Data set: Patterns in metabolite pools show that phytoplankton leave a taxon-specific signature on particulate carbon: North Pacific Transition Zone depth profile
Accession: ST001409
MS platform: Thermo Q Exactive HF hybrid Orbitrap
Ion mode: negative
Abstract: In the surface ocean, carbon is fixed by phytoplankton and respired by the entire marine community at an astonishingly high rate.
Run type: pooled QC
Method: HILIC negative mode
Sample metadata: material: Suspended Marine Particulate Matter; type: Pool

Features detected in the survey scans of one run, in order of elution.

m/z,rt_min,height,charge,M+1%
102.988,8.99,2.1e5,-,-
214.833,8.99,1.8e5,-,-
114.055,8.99,1.6e5,-,-
89.023,8.99,1.4e5,-,-
60.974,8.99,1.3e5,-,-
143.034,8.99,7.9e4,-,-
132.983,9.00,2.7e5,-,-
110.035,9.00,1.3e5,-,-
102.055,9.00,1.1e5,-,-
261.730,9.02,3.9e5,-,-
212.835,9.02,1.8e5,-,-
350.868,9.02,8.8e4,-,-
255.736,9.03,3.0e5,-,-
171.139,9.03,1.1e5,-,-
223.798,9.05,1.2e5,-,-
125.899,9.06,4.4e5,-,-
127.896,9.06,2.1e5,-,-
217.779,9.06,1.7e5,-,-
180.813,9.08,3.7e5,-,-
96.976,9.08,1.2e5,-,-
211.786,9.09,4.3e5,-,-
61.027,9.09,2.6e5,-,-
114.019,9.09,1.4e5,-,-
256.237,9.09,8.6e4,-,-
61.037,9.12,1.3e5,-,-
148.051,9.14,1.8e5,-,-
165.019,9.15,1.1e5,-,-
96.911,9.15,1.1e5,-,-
173.828,9.18,2.3e5,-,-
116.906,9.18,1.0e5,-,-
213.073,9.18,7.9e4,-,-
138.019,9.18,7.7e4,-,-
136.891,9.20,2.4e5,-,-
61.998,9.20,1.7e5,-,-
117.018,9.20,8.6e4,-,-
136.051,9.21,1.9e5,-,-
138.875,9.21,1.2e5,-,-
95.024,9.21,1.1e5,-,-
137.035,9.21,9.8e4,-,-
61.036,9.23,2.7e5,-,-
112.998,9.23,1.4e5,-,-
136.877,9.23,9.9e4,-,-
184.007,9.23,7.5e4,-,-
143.034,9.24,5.2e4,-,-
172.841,9.27,1.3e5,-,-
170.833,9.27,7.7e4,-,-
168.916,9.29,1.2e5,-,-
118.903,9.30,8.8e4,-,-
61.017,9.32,4.1e5,-,-
137.940,9.32,8.9e4,-,-
244.083,9.33,1.4e5,-,-
108.937,9.33,9.4e4,-,-
81.045,9.35,1.0e5,-,-
135.894,9.35,9.9e4,-,-
125.035,9.35,6.2e4,-,-
155.910,9.36,4.0e5,-,-
157.908,9.36,3.8e5,-,-
60.957,9.36,1.7e5,-,-
249.971,9.36,1.5e5,-,-
65.997,9.36,1.1e5,-,-
131.035,9.38,2.8e5,-,-
130.040,9.38,2.4e5,-,-
134.035,9.38,2.1e5,-,-
133.051,9.38,2.0e5,-,-
171.067,9.38,1.9e5,-,-
159.067,9.38,1.9e5,-,-
121.051,9.38,1.7e5,-,-
163.062,9.38,1.6e5,-,-
157.051,9.38,1.4e5,-,-
186.078,9.38,1.3e5,-,-
110.035,9.38,1.0e5,-,-
138.019,9.40,9.3e4,-,-
150.950,9.40,7.0e4,-,-
162.842,9.41,9.6e4,-,-
174.839,9.44,1.6e5,-,-
159.905,9.44,1.0e5,-,-
186.882,9.44,8.5e4,-,-
120.954,9.46,1.2e5,-,-
176.836,9.46,1.2e5,-,-
60.974,9.46,9.5e4,-,-
61.037,9.46,9.2e4,-,-
341.978,9.47,9.4e4,-,-
210.932,9.49,1.1e5,-,-
224.812,9.50,1.2e5,-,-
226.809,9.50,1.0e5,-,-
208.843,9.50,6.2e4,-,-
156.911,9.53,7.4e4,-,-
284.268,9.53,6.3e4,-,-
99.019,9.53,4.2e4,-,-
247.061,9.55,2.1e5,-,-
215.033,9.55,1.7e5,-,-
257.940,9.55,1.4e5,-,-
217.030,9.55,9.0e4,-,-
96.921,9.55,8.0e4,-,-
60.979,9.56,1.0e5,-,-
61.998,9.56,9.3e4,-,-
339.981,9.56,7.2e4,-,-
227.517,9.58,1.0e5,-,-
286.913,9.58,7.9e4,-,-
136.880,9.58,5.9e4,-,-
60.870,9.59,3.3e5,-,-
111.926,9.59,1.7e5,-,-
192.806,9.59,1.0e5,-,-
214.859,9.59,7.5e4,-,-
138.019,9.61,7.9e4,-,-
61.005,9.61,7.0e4,-,-
101.035,9.61,6.5e4,-,-
208.934,9.62,1.9e5,-,-
249.058,9.62,9.1e4,-,-
232.925,9.62,5.8e4,-,-
61.017,9.64,3.0e5,-,-
226.054,9.64,5.6e4,-,-
94.956,9.65,3.1e5,-,-
138.859,9.67,1.7e5,-,-
61.017,9.68,4.1e5,-,-
131.035,9.68,1.6e5,-,-
91.029,9.68,1.5e5,-,-
107.043,9.68,1.5e5,-,-
82.040,9.68,9.0e4,-,-
82.029,9.68,8.2e4,-,-
149.045,9.68,7.9e4,-,-
81.045,9.68,6.4e4,-,-
114.019,9.68,5.2e4,-,-
111.019,9.68,4.9e4,-,-
206.846,9.70,8.4e4,-,-
304.004,9.70,5.5e4,-,-
169.098,9.71,8.8e4,-,-
93.960,9.73,1.2e5,-,-
95.957,9.73,5.0e4,-,-
60.957,9.74,1.0e5,-,-
343.975,9.77,4.2e4,-,-
152.995,9.79,3.0e5,-,-
96.921,9.79,8.3e4,-,-
143.034,9.79,5.8e4,-,-
150.067,9.79,5.8e4,-,-
194.804,9.80,2.3e5,-,-
128.900,9.80,1.4e5,-,-
227.515,9.80,1.4e5,-,-
154.993,9.80,7.6e4,-,-
122.951,9.80,5.8e4,-,-
60.974,9.80,5.2e4,-,-
212.862,9.80,4.3e4,-,-
170.913,9.82,9.3e4,-,-
61.037,9.82,4.8e4,-,-
212.940,9.83,1.4e5,-,-
121.029,9.83,1.3e5,-,-
122.035,9.83,8.1e4,-,-
74.961,9.83,5.5e4,-,-
61.002,9.85,1.9e5,-,-
127.050,9.85,1.2e5,-,-
159.067,9.85,8.9e4,-,-
123.055,9.85,5.8e4,-,-
145.051,9.87,2.3e5,-,-
131.035,9.87,1.6e5,-,-
163.062,9.87,1.3e5,-,-
65.013,9.87,1.1e5,-,-
133.051,9.87,1.1e5,-,-
214.937,9.87,8.9e4,-,-
175.062,9.87,7.8e4,-,-
147.067,9.87,7.7e4,-,-
186.078,9.87,7.6e4,-,-
95.024,9.87,6.8e4,-,-
93.008,9.87,6.7e4,-,-
82.040,9.87,6.6e4,-,-
157.015,9.87,6.4e4,-,-
197.068,9.87,6.1e4,-,-
81.045,9.87,5.8e4,-,-
144.056,9.87,5.1e4,-,-
172.028,9.87,4.4e4,-,-
173.046,9.87,4.3e4,-,-
189.078,9.87,4.3e4,-,-
156.912,9.87,3.6e4,-,-
87.044,9.88,1.1e5,-,-
180.045,9.88,5.0e4,-,-
226.054,9.88,4.8e4,-,-
208.843,9.88,4.7e4,-,-
60.967,9.90,4.2e5,-,-
60.983,9.90,3.1e5,-,-
171.138,9.90,4.9e4,-,-
170.996,9.91,1.3e5,-,-
112.985,9.91,1.1e5,-,-
68.013,9.91,1.0e5,-,-
96.921,9.91,9.6e4,-,-
212.948,9.91,7.4e4,-,-
66.009,9.91,4.6e4,-,-
65.997,9.93,1.1e5,-,-
125.035,9.93,6.0e4,-,-
114.019,9.93,6.0e4,-,-
250.922,9.93,4.3e4,-,-
306.001,9.93,4.3e4,-,-
60.974,9.93,4.1e4,-,-
98.973,9.94,2.5e5,-,-
118.903,9.94,9.6e4,-,-
197.808,9.94,4.3e4,-,-
113.023,9.96,3.6e4,-,-
162.842,9.96,3.1e4,-,-
196.801,9.97,1.4e5,-,-
214.859,9.97,6.0e4,-,-
156.997,9.97,6.0e4,-,-
304.004,9.97,4.3e4,-,-
74.961,9.99,4.2e4,-,-
60.870,10.02,1.6e5,-,-
146.072,10.02,2.9e4,-,-
60.983,10.04,2.3e5,-,-
219.045,10.04,6.6e4,-,-
181.071,10.04,4.5e4,-,-
204.849,10.04,4.0e4,-,-
357.836,10.04,3.0e4,-,-
227.511,10.05,5.7e4,-,-
61.004,10.05,3.8e4,-,-
100.960,10.05,2.4e4,-,-
256.236,10.05,2.4e4,-,-
123.948,10.07,1.3e5,-,-
143.034,10.07,4.5e4,-,-
123.055,10.08,3.9e4,-,-
132.953,10.08,3.3e4,-,-
99.019,10.08,2.6e4,-,-
121.051,10.10,1.1e5,-,-
90.009,10.10,7.1e4,-,-
105.045,10.10,6.2e4,-,-
116.024,10.10,5.5e4,-,-
189.078,10.10,4.8e4,-,-
162.067,10.10,4.5e4,-,-
172.062,10.10,4.4e4,-,-
149.046,10.10,3.9e4,-,-
144.056,10.10,3.5e4,-,-
89.013,10.10,2.9e4,-,-
217.048,10.13,1.7e5,-,-
60.980,10.13,4.2e4,-,-
161.046,10.13,3.4e4,-,-
131.036,10.14,1.4e5,-,-
65.013,10.14,7.5e4,-,-
187.097,10.14,7.1e4,-,-
61.027,10.14,5.6e4,-,-
66.009,10.14,5.0e4,-,-
108.019,10.14,4.8e4,-,-
60.957,10.14,4.5e4,-,-
114.019,10.14,3.3e4,-,-
78.918,10.16,4.2e5,-,-
96.723,10.16,3.5e4,-,-
97.215,10.16,3.4e4,-,-
97.019,10.16,2.6e4,-,-
169.917,10.16,2.5e4,-,-
168.043,10.17,3.4e4,-,-
224.812,10.17,2.9e4,-,-
108.901,10.19,3.2e4,-,-
113.023,10.19,3.1e4,-,-
100.003,10.19,2.8e4,-,-
82.971,10.20,1.2e5,-,-
248.062,10.20,3.0e4,-,-
143.034,10.22,3.0e4,-,-
150.001,10.22,2.3e4,-,-
131.998,10.23,3.0e4,-,-
116.928,10.23,2.2e4,-,-
130.956,10.25,7.8e4,-,-
186.078,10.25,4.0e4,-,-
110.024,10.25,3.3e4,-,-
168.050,10.25,3.0e4,-,-
304.003,10.25,1.9e4,-,-
289.070,10.27,2.6e5,1,15
143.045,10.27,3.1e4,-,-
61.010,10.27,3.1e4,-,-
212.862,10.27,2.9e4,-,-
60.974,10.27,2.7e4,-,-
110.898,10.28,2.7e4,-,-
123.055,10.28,2.3e4,-,-
114.925,10.30,3.7e4,-,-
61.036,10.30,2.8e4,-,-
172.007,10.30,2.7e4,-,-
327.120,10.31,2.4e4,-,-
133.886,10.33,4.0e5,-,-
200.931,10.33,2.8e4,-,-
568.998,10.33,2.3e4,-,-
99.019,10.33,2.1e4,-,-
187.061,10.36,1.2e5,-,-
162.842,10.36,3.0e4,-,-
160.896,10.36,2.8e4,-,-
96.921,10.37,8.4e4,-,-
99.008,10.37,3.7e4,-,-
172.028,10.39,3.1e4,-,-
151.039,10.39,1.9e4,-,-
115.920,10.40,5.3e4,-,-
224.812,10.40,2.7e4,-,-
730.004,10.40,2.1e4,-,-
658.666,10.40,2.1e4,-,-
61.027,10.42,3.2e4,-,-
546.489,10.42,2.5e4,-,-
131.998,10.42,2.3e4,-,-
154.915,10.42,2.1e4,-,-
158.908,10.42,1.7e4,-,-
286.953,10.42,1.7e4,-,-
226.054,10.43,2.5e4,-,-
164.839,10.43,2.0e4,-,-
652.498,10.43,1.7e4,-,-
94.924,10.45,4.2e5,-,-
80.974,10.45,2.3e5,-,-
572.992,10.45,2.9e4,-,-
60.870,10.47,4.6e4,-,-
162.893,10.47,2.8e4,-,-
521.985,10.47,2.1e4,-,-
172.062,10.48,2.2e4,-,-
160.868,10.48,1.9e4,-,-
147.029,10.48,1.7e4,-,-
167.013,10.50,1.0e5,-,-
158.870,10.50,3.6e4,-,-
150.853,10.50,3.1e4,-,-
417.181,10.50,2.2e4,-,-
160.841,10.50,1.8e4,-,-
96.008,10.51,2.3e4,-,-
170.833,10.51,1.6e4,-,-
60.983,10.53,6.5e4,-,-
327.120,10.53,2.6e4,-,-
100.003,10.54,2.0e4,-,-
145.051,10.56,1.9e5,-,-
92.024,10.56,1.4e5,-,-
131.035,10.56,1.2e5,-,-
148.051,10.56,1.0e5,-,-
130.040,10.56,8.8e4,-,-
122.035,10.56,7.6e4,-,-
186.078,10.56,5.9e4,-,-
61.001,10.56,5.6e4,-,-
175.062,10.56,5.1e4,-,-
111.019,10.56,3.7e4,-,-
137.035,10.56,3.4e4,-,-
121.040,10.56,3.4e4,-,-
149.046,10.56,3.3e4,-,-
150.067,10.56,3.2e4,-,-
125.035,10.56,3.2e4,-,-
144.056,10.56,3.1e4,-,-
784.338,10.56,3.0e4,-,-
173.083,10.56,2.9e4,-,-
89.013,10.56,2.5e4,-,-
119.024,10.56,2.1e4,-,-
86.024,10.56,1.9e4,-,-
195.044,10.56,1.7e4,-,-
60.974,10.56,1.6e4,-,-
94.924,10.57,4.2e5,-,-
160.028,10.57,3.3e4,-,-
152.995,10.57,2.5e4,-,-
224.812,10.57,2.5e4,-,-
467.982,10.59,2.1e4,-,-
63.991,10.59,1.8e4,-,-
291.210,10.59,1.8e4,-,-
154.017,10.60,1.9e5,-,-
215.033,10.60,3.9e4,-,-
447.320,10.60,2.4e4,-,-
842.001,10.60,2.2e4,-,-
99.018,10.62,1.8e4,-,-
129.055,10.62,1.5e4,-,-
701.506,10.65,3.4e4,-,-
110.024,10.65,2.0e4,-,-
143.034,10.67,1.8e4,-,-
545.491,10.68,6.7e4,-,-
198.078,10.68,3.4e4,-,-
90.009,10.68,3.3e4,-,-
105.045,10.68,3.0e4,-,-
84.990,10.68,2.2e4,-,-
133.040,10.68,2.0e4,-,-
340.964,10.68,1.4e4,-,-
245.044,10.70,3.1e5,-,-
61.001,10.70,4.8e4,-,-
648.502,10.70,3.3e4,-,-
167.020,10.70,2.7e4,-,-
624.497,10.70,2.7e4,-,-
596.996,10.70,2.5e4,-,-
379.491,10.70,2.3e4,-,-
152.851,10.70,1.8e4,-,-
160.868,10.70,1.5e4,-,-
94.924,10.71,3.9e5,-,-
108.019,10.71,3.8e4,-,-
162.842,10.71,2.6e4,-,-
99.008,10.71,2.0e4,-,-
172.007,10.71,2.0e4,-,-
100.003,10.71,1.9e4,-,-
97.019,10.73,4.1e4,-,-
286.107,10.73,4.0e4,-,-
604.999,10.73,3.1e4,-,-
217.030,10.73,1.6e4,-,-
236.114,10.74,2.2e4,-,-
567.000,10.76,3.7e4,-,-
211.082,10.76,3.4e4,-,-
838.339,10.76,2.7e4,-,-
108.936,10.76,1.6e4,-,-
596.497,10.77,1.9e5,-,-
620.003,10.77,5.2e4,-,-
782.009,10.77,4.5e4,3,89
838.506,10.77,3.9e4,-,-
837.509,10.77,3.7e4,-,-
606.329,10.77,3.2e4,-,-
625.496,10.77,1.5e4,-,-
458.996,10.79,1.1e5,-,-
835.012,10.79,7.0e4,-,-
413.981,10.79,6.2e4,-,-
486.497,10.79,3.5e4,-,-
254.971,10.79,3.5e4,-,-
573.989,10.79,2.9e4,-,-
480.658,10.79,2.7e4,-,-
805.335,10.79,2.0e4,-,-
131.998,10.79,1.7e4,-,-
622.999,10.80,2.1e5,-,-
